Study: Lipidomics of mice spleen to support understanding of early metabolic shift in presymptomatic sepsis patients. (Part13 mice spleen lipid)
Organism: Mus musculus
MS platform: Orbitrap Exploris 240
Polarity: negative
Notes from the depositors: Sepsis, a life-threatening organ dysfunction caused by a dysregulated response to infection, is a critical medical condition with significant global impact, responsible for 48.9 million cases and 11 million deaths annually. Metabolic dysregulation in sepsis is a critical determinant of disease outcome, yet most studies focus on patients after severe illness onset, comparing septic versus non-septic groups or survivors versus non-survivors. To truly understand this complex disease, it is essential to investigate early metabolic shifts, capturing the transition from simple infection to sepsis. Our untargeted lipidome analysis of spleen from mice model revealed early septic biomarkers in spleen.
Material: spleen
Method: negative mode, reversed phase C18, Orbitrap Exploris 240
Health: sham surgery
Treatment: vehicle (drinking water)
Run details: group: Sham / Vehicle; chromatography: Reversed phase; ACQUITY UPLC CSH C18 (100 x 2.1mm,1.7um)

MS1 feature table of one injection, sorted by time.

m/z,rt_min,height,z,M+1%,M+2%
1233.257,14.47,4.8e5,1,103,-
1491.230,14.47,1.6e5,1,54,-
1474.207,14.48,7.2e5,1,119,-
1484.235,14.48,6.6e5,1,128,-
873.706,14.48,1.4e5,-,-,-
1435.213,14.51,1.4e5,-,-,-
1313.211,14.53,2.6e5,-,-,-
205.840,14.53,1.4e5,-,-,-
1362.210,14.54,6.2e5,1,95,85
1361.208,14.54,4.4e5,-,-,-
1284.196,14.54,3.6e5,1,124,102
1382.111,14.54,1.6e5,1,116,-
261.892,14.54,1.4e5,-,-,-
1283.194,14.55,2.7e5,-,-,-
219.845,14.55,1.9e5,-,-,-
694.635,14.56,7.8e5,1,47,14
1312.208,14.56,3.3e5,-,-,-
684.607,14.56,3.0e5,1,50,37
711.625,14.56,2.1e5,1,50,-
1160.166,14.57,8.2e5,-,-,-
1314.206,14.57,1.6e5,1,80,50
1341.195,14.58,9.1e5,1,122,-
1233.256,14.58,6.3e5,1,104,-
1301.244,14.58,2.6e5,-,-,-
1340.192,14.59,6.1e5,-,-,-
1331.305,14.59,6.1e5,1,125,-
1332.171,14.59,4.5e5,1,93,95
1350.232,14.59,3.7e5,1,125,-
1330.173,14.59,2.5e5,1,114,-
1360.261,14.59,1.4e5,-,-,-
748.402,14.61,2.2e5,1,37,-
1302.245,14.62,2.8e5,1,107,77
1026.162,14.62,1.6e5,1,95,-
1223.227,14.62,1.6e5,1,118,-
706.635,14.63,1.3e5,1,50,-
697.610,14.65,2.1e5,1,45,-
680.620,14.66,1.1e6,1,46,9
670.591,14.66,3.6e5,1,35,32
297.047,14.67,7.9e5,-,-,-
225.025,14.67,7.7e5,-,-,-
1293.225,14.67,5.8e5,1,118,-
241.057,14.67,3.5e5,-,-,-
1495.362,14.67,2.2e5,1,92,91
298.047,14.67,1.7e5,-,-,-
1482.343,14.67,1.7e5,1,137,-
202.079,14.68,1.1e6,1,12,-
1486.354,14.68,1.1e6,1,120,-
1397.236,14.68,7.4e5,1,118,-
240.059,14.68,4.5e5,-,-,-
1173.289,14.68,3.4e5,1,103,-
203.087,14.68,3.2e5,-,-,-
387.097,14.68,2.1e5,-,-,-
582.880,14.68,1.5e5,-,-,-
203.074,14.68,1.5e5,-,-,-
890.685,14.68,1.5e5,-,-,-
1471.608,14.68,1.5e5,1,89,-
299.044,14.68,1.4e5,-,-,-
878.215,14.68,1.3e5,-,-,-
877.215,14.68,1.3e5,-,-,-
1235.149,14.68,1.3e5,1,96,-
1218.135,14.69,8.9e5,-,-,-
1217.134,14.69,7.2e5,-,-,-
1220.133,14.69,6.2e5,1,63,-
743.139,14.70,4.3e5,1,70,60
1298.173,14.74,1.5e5,1,91,77
1311.203,14.75,2.4e5,-,-,-
221.842,14.76,1.5e5,-,-,-
215.868,14.76,1.3e5,-,-,-
1436.209,14.76,1.3e5,1,87,-
713.574,14.77,4.7e5,1,46,-
784.403,14.77,3.2e5,1,44,93
219.845,14.77,2.1e5,-,-,-
794.432,14.77,1.9e5,1,56,71
1277.099,14.77,1.4e5,-,-,-
205.840,14.77,1.3e5,-,-,-
781.562,14.78,1.6e5,1,37,-
1280.099,14.78,1.5e5,-,-,-
502.138,14.78,1.4e5,1,22,65
493.242,14.78,1.4e5,-,-,-
261.892,14.79,1.8e5,-,-,-
207.837,14.80,1.5e5,-,-,-
1173.289,14.80,1.4e5,1,112,-
1301.245,14.81,2.6e5,1,112,-
1225.226,14.82,2.3e5,1,89,64
1223.227,14.82,1.5e5,1,108,-
1416.221,14.84,9.2e5,1,86,76
1187.251,14.84,8.0e5,1,116,-
1414.223,14.84,5.2e5,1,119,-
1426.250,14.84,4.7e5,1,66,61
1405.326,14.84,4.5e5,1,123,-
1099.201,14.84,3.9e5,1,64,35
1097.200,14.84,3.3e5,1,104,-
1406.192,14.84,2.9e5,1,98,97
1424.251,14.84,2.9e5,1,97,-
1312.210,14.84,2.0e5,1,68,-
1439.193,14.85,1.7e5,1,131,-
1088.127,14.85,1.3e5,1,68,33
1253.216,14.86,2.1e5,-,-,-
1175.179,14.86,1.7e5,-,-,-
1025.161,14.86,1.5e5,-,-,-
1371.147,14.86,1.4e5,-,-,-
239.060,14.88,9.8e5,-,-,-
313.078,14.88,8.0e5,1,23,13
224.027,14.88,5.3e5,1,10,-
297.047,14.88,4.9e5,-,-,-
225.025,14.88,4.1e5,-,-,-
240.059,14.88,1.3e5,-,-,-
1337.268,14.89,4.5e5,1,120,-
684.606,14.90,8.1e5,1,50,38
711.625,14.91,4.8e5,1,47,13
762.622,14.91,2.1e5,1,46,-
1443.187,14.93,1.3e5,-,-,-
221.842,14.96,1.3e5,-,-,-
1099.201,14.97,2.3e5,1,57,-
1097.201,14.97,1.8e5,1,110,-
207.837,14.97,1.4e5,-,-,-
1301.244,14.97,1.4e5,-,-,-
1243.276,14.97,1.4e5,1,50,27
219.845,14.98,2.0e5,-,-,-
1372.195,14.99,1.3e5,-,-,-
261.892,15.01,1.7e5,-,-,-
205.840,15.01,1.5e5,-,-,-
1490.239,15.05,1.3e5,1,93,-
743.139,15.06,2.8e5,1,66,53
239.060,15.07,6.1e5,-,-,-
313.078,15.07,4.2e5,1,22,14
224.027,15.07,3.4e5,-,-,-
297.047,15.07,3.0e5,-,-,-
225.025,15.07,2.7e5,-,-,-
1471.960,15.16,5.3e5,1,97,-
207.837,15.16,1.6e5,-,-,-
1493.946,15.16,1.4e5,1,78,-
215.868,15.16,1.3e5,-,-,-
1421.949,15.17,6.4e5,1,91,44
1443.931,15.17,2.0e5,1,90,56
205.840,15.18,1.7e5,-,-,-
299.002,15.18,1.4e5,-,-,-
221.842,15.20,1.9e5,-,-,-
1402.234,15.20,1.6e5,-,-,-
263.889,15.20,1.4e5,-,-,-
219.845,15.21,3.1e5,-,-,-
261.892,15.21,2.4e5,-,-,-
502.138,15.21,1.9e5,1,34,68
493.242,15.21,1.4e5,-,-,-
1469.946,15.22,8.3e5,1,94,-
239.060,15.25,4.6e5,-,-,-
313.078,15.25,2.7e5,1,24,16
224.027,15.25,2.2e5,1,9,-
225.025,15.25,1.8e5,-,-,-
297.047,15.25,1.7e5,-,-,-
1473.979,15.28,6.0e5,1,90,47
205.840,15.36,1.4e5,-,-,-
1423.965,15.41,4.0e5,1,88,41
239.060,15.42,3.3e5,-,-,-
313.078,15.42,1.9e5,1,23,15
297.047,15.42,1.3e5,-,-,-
224.027,15.42,1.2e5,-,-,-
1471.962,15.44,5.2e5,1,86,-
1475.995,15.49,7.1e5,1,84,45
223.028,15.58,5.8e5,-,-,-
1425.980,15.64,1.7e5,1,81,40
1451.995,15.66,7.3e5,1,88,43
1473.977,15.67,2.3e5,1,87,-
1478.011,15.69,3.7e5,1,81,41
223.028,15.72,3.6e5,-,-,-
1454.011,15.88,1.3e5,1,80,44
1053.884,16.53,1.8e5,1,79,31
502.138,16.82,1.6e5,-,-,-
207.837,16.85,1.6e5,-,-,-
377.273,16.87,1.3e5,1,30,-
491.359,16.89,1.6e5,1,36,-
263.889,19.13,1.4e5,-,-,-
323.909,19.73,1.4e5,-,-,-
367.906,20.26,2.3e5,-,-,-
401.925,20.63,1.7e5,-,-,-
469.913,20.72,1.5e5,-,-,-
238.932,20.76,3.2e5,-,-,-
333.938,20.78,2.3e5,-,-,-
265.951,20.78,2.2e5,-,-,-
231.932,20.92,2.1e5,-,-,-
503.881,20.97,1.3e5,-,-,-
306.919,20.98,3.9e5,-,-,-
510.881,20.98,2.9e5,-,-,-
442.894,20.98,2.5e5,-,-,-
374.906,20.98,2.5e5,-,-,-
537.901,20.98,1.6e5,-,-,-
578.869,20.99,3.1e5,-,-,-
714.843,20.99,2.3e5,-,-,-
646.856,20.99,2.3e5,-,-,-
215.868,20.99,1.7e5,-,-,-
782.830,20.99,1.6e5,-,-,-
308.917,20.99,1.4e5,-,-,-
352.912,20.99,1.3e5,-,-,-
439.888,21.00,3.4e5,-,-,-
643.850,21.00,2.6e5,-,-,-
711.837,21.00,2.4e5,-,-,-
779.824,21.00,1.7e5,-,-,-
605.888,21.00,1.5e5,-,-,-
918.805,21.00,1.4e5,-,-,-
847.811,21.00,1.3e5,-,-,-
915.799,21.00,1.3e5,-,-,-
371.901,21.01,4.0e5,-,-,-
430.928,21.01,3.8e5,-,-,-
507.876,21.01,2.7e5,-,-,-
770.865,21.01,2.4e5,1,29,21
575.863,21.01,1.9e5,-,-,-
594.843,21.01,1.2e5,-,-,-
202.079,21.02,1.1e6,1,10,-
656.885,21.02,8.5e5,1,11,-
724.872,21.02,7.6e5,1,11,-
294.953,21.02,7.2e5,1,20,19
604.871,21.02,5.7e5,-,-,-
792.859,21.02,4.8e5,1,16,-
740.846,21.02,4.2e5,-,-,-
702.877,21.02,4.1e5,1,24,14
566.903,21.02,3.7e5,1,22,20
634.890,21.02,3.4e5,1,32,26
808.833,21.02,3.2e5,-,-,-
468.896,21.02,3.2e5,-,-,-
860.847,21.02,3.1e5,-,-,-
498.915,21.02,3.1e5,1,24,20
203.087,21.02,3.1e5,-,-,-
343.994,21.02,2.6e5,-,-,-
922.816,21.02,2.5e5,1,32,-
876.821,21.02,2.4e5,-,-,-
944.809,21.02,2.0e5,-,-,-
928.835,21.02,1.9e5,-,-,-
400.909,21.02,1.9e5,-,-,-
838.853,21.02,1.8e5,-,-,-
990.804,21.02,1.6e5,-,-,-
906.839,21.02,1.5e5,-,-,-
696.860,21.02,1.5e5,-,-,-
756.820,21.02,1.5e5,1,61,-
332.922,21.02,1.5e5,-,-,-
798.809,21.02,1.4e5,-,-,-
228.964,21.02,1.4e5,-,-,-
850.818,21.02,1.4e5,1,26,55
996.823,21.02,1.3e5,-,-,-
226.966,21.03,8.7e5,-,-,-
514.893,21.03,5.8e5,-,-,-
718.854,21.03,5.4e5,1,17,-
672.858,21.03,4.2e5,-,-,-
536.884,21.03,4.1e5,-,-,-
786.841,21.03,3.9e5,1,24,-
854.829,21.03,2.9e5,1,33,-
870.802,21.03,2.1e5,1,42,-
802.816,21.03,2.1e5,1,30,-
1012.796,21.03,1.6e5,-,-,-
764.848,21.03,1.5e5,-,-,-
780.825,21.03,1.5e5,1,40,-
1006.779,21.03,1.3e5,-,-,-
530.867,21.03,1.3e5,-,-,-
1058.791,21.03,1.2e5,-,-,-
582.880,21.04,5.9e5,1,7,-
650.867,21.04,5.2e5,1,16,9
446.905,21.04,4.3e5,-,-,-
598.854,21.04,2.2e5,-,-,-
666.841,21.04,2.1e5,-,-,-
734.829,21.04,2.0e5,-,-,-
712.837,21.04,1.5e5,-,-,-
730.820,21.04,1.5e5,-,-,-
916.798,21.04,1.3e5,-,-,-
378.918,21.05,6.7e5,-,-,-
310.931,21.05,4.5e5,-,-,-
560.886,21.05,1.4e5,-,-,-
776.816,21.05,1.3e5,-,-,-
254.917,21.06,1.5e5,-,-,-
628.873,21.06,1.3e5,1,24,-
322.904,21.06,1.3e5,-,-,-
594.854,21.06,1.3e5,-,-,-
644.850,21.08,1.6e5,1,24,-
492.898,21.08,1.3e5,-,-,-
420.841,21.12,2.3e5,-,-,-
225.897,21.13,8.7e5,-,-,-
239.949,21.13,8.1e5,-,-,-
227.894,21.13,2.7e5,-,-,-
241.946,21.13,2.7e5,-,-,-
231.918,21.13,2.2e5,-,-,-
205.988,21.13,2.1e5,-,-,-
352.853,21.13,1.9e5,-,-,-
272.959,21.17,1.5e5,1,27,-
576.863,21.20,2.1e5,-,-,-
508.876,21.22,2.3e5,-,-,-
424.911,21.22,1.5e5,-,-,-
352.853,21.31,1.8e5,-,-,-
235.926,21.58,8.8e5,-,-,-
239.949,21.58,4.9e5,-,-,-
352.853,21.58,4.7e5,-,-,-
205.988,21.58,2.4e5,-,-,-
227.894,21.58,2.0e5,-,-,-
241.946,21.58,1.7e5,-,-,-
482.811,21.58,1.3e5,-,-,-
352.853,21.75,4.4e5,-,-,-
514.834,21.75,1.4e5,-,-,-
